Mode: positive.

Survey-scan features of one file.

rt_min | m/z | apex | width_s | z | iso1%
4.64 | 678.153 | 1.6e2 | 5 | - | -
4.64 | 1067.257 | 1.3e2 | 4 | - | -
4.64 | 717.185 | 1.3e2 | 7 | - | -
4.64 | 1069.257 | 6.7e1 | 4 | - | -
4.64 | 694.174 | 6.6e1 | 7 | - | -
4.64 | 635.128 | 5.4e1 | 5 | - | -
4.66 | 571.118 | 8.8e1 | 6 | - | -
4.66 | 528.088 | 4.7e1 | 6 | - | -
4.66 | 701.099 | 3.5e1 | 5 | - | -
4.68 | 172.144 | 5.4e1 | 8 | - | -
4.74 | 158.972 | 7.6e1 | 16 | - | -
4.79 | 130.075 | 5.2e1 | 7 | - | -
4.79 | 140.962 | 4.6e1 | 36 | - | -
4.79 | 141.005 | 4.5e1 | 8 | - | -
4.81 | 101.514 | 3.7e1 | 18 | - | -
4.83 | 355.136 | 2.3e2 | 7 | - | -
4.83 | 100.514 | 1.5e2 | 88 | - | -
4.83 | 325.124 | 5.7e1 | 5 | - | -
4.85 | 111.026 | 4.9e1 | 6 | - | -
4.85 | 100.019 | 4.3e1 | 16 | - | -
4.91 | 394.070 | 2.1e2 | 5 | - | -
4.93 | 1077.228 | 2.6e3 | 5 | 1 | 47
4.93 | 647.160 | 2.0e3 | 5 | 1 | 33
4.93 | 1417.323 | 1.3e3 | 4 | 1 | 61
4.93 | 323.094 | 9.0e2 | 4 | 1 | 21
4.93 | 340.097 | 7.6e2 | 9 | - | -
4.93 | 208.085 | 7.6e2 | 9 | 1 | 18
4.93 | 341.105 | 7.1e2 | 5 | 1 | 16
4.93 | 547.175 | 7.0e2 | 6 | 1 | 31
4.93 | 1075.224 | 6.8e2 | 5 | 1 | 62
4.93 | 1415.320 | 5.7e2 | 4 | - | -
4.93 | 207.494 | 5.5e2 | 3 | - | -
4.93 | 681.204 | 5.1e2 | 4 | 1 | 40
4.93 | 527.134 | 4.6e2 | 3 | - | -
4.93 | 679.189 | 4.5e2 | 5 | 1 | 54
4.93 | 175.048 | 4.4e2 | 4 | - | -
4.93 | 698.233 | 3.8e2 | 8 | - | -
4.93 | 517.164 | 3.0e2 | 3 | 1 | 28
4.93 | 1070.224 | 2.8e2 | 6 | 1 | 58
4.93 | 987.259 | 2.7e2 | 4 | - | -
4.93 | 545.161 | 2.0e2 | 3 | 1 | 33
4.93 | 1019.288 | 1.6e2 | 5 | - | -
4.93 | 383.135 | 1.5e2 | 3 | 1 | 28
4.93 | 391.091 | 1.4e2 | 5 | - | -
4.93 | 885.257 | 1.3e2 | 5 | - | -
4.93 | 373.095 | 1.0e2 | 7 | - | -
4.93 | 275.073 | 1.0e2 | 4 | - | -
4.93 | 865.213 | 5.9e1 | 5 | - | -
4.93 | 1401.288 | 4.9e1 | 4 | - | -
4.93 | 650.162 | 4.8e1 | 8 | - | -
4.93 | 226.098 | 4.6e1 | 9 | - | -
4.95 | 225.091 | 2.3e2 | 6 | - | -
4.95 | 1074.217 | 2.0e2 | 8 | - | -
4.95 | 633.144 | 1.7e2 | 4 | 1 | 32
4.95 | 331.138 | 1.1e2 | 8 | - | -
4.95 | 1063.197 | 1.0e2 | 7 | - | -
4.95 | 766.145 | 6.0e1 | 8 | - | -
4.95 | 1106.224 | 5.8e1 | 8 | - | -
4.95 | 1049.757 | 4.7e1 | 7 | - | -
4.95 | 1542.217 | 4.1e1 | 7 | - | -
4.95 | 1544.197 | 3.7e1 | 6 | - | -
4.96 | 353.038 | 2.0e2 | 7 | - | -
4.96 | 440.053 | 7.1e1 | 11 | - | -
4.96 | 707.122 | 5.5e1 | 5 | - | -
4.96 | 392.066 | 5.1e1 | 8 | - | -
4.98 | 561.192 | 3.2e2 | 4 | - | -
4.98 | 365.192 | 2.2e2 | 5 | - | -
4.98 | 231.991 | 1.9e2 | 9 | - | -
5.00 | 363.088 | 1.0e2 | 7 | - | -
5.00 | 355.081 | 8.0e1 | 7 | - | -
5.00 | 1129.181 | 5.1e1 | 8 | - | -
5.02 | 737.131 | 3.5e3 | 4 | 1 | 33
5.02 | 735.128 | 8.7e2 | 4 | 1 | 36
5.02 | 358.133 | 8.5e2 | 4 | 1 | 16
5.02 | 397.029 | 6.5e2 | 5 | 1 | 17
5.02 | 730.126 | 4.5e2 | 4 | 1 | 52
5.02 | 339.090 | 3.6e2 | 6 | - | -
5.02 | 207.428 | 3.4e2 | 3 | - | -
5.02 | 734.121 | 3.3e2 | 6 | - | -
5.02 | 531.059 | 3.3e2 | 4 | - | -
5.02 | 703.190 | 2.4e2 | 9 | - | -
5.02 | 748.139 | 1.4e2 | 5 | 1 | 57
5.02 | 325.078 | 1.4e2 | 7 | - | -
5.02 | 395.030 | 1.3e2 | 4 | - | -
5.02 | 1061.191 | 1.2e2 | 8 | 1 | 88
5.02 | 733.135 | 9.8e1 | 6 | - | -
5.02 | 721.098 | 9.7e1 | 5 | - | -
5.02 | 1132.164 | 7.5e1 | 4 | - | -
5.02 | 809.100 | 6.8e1 | 7 | 1 | 47
5.02 | 1205.112 | 6.4e1 | 3 | 1 | 63
5.02 | 401.025 | 6.1e1 | 5 | - | -
5.02 | 867.019 | 4.9e1 | 4 | - | -
5.02 | 687.206 | 4.7e1 | 7 | - | -
5.02 | 534.056 | 4.7e1 | 3 | - | -
5.02 | 386.167 | 4.4e1 | 7 | - | -
5.02 | 1125.204 | 3.9e1 | 8 | - | -
5.02 | 805.090 | 3.9e1 | 8 | - | -
5.03 | 1181.366 | 2.6e2 | 6 | 1 | 56
5.03 | 435.048 | 1.3e2 | 5 | - | -
5.07 | 178.046 | 3.3e2 | 5 | - | -
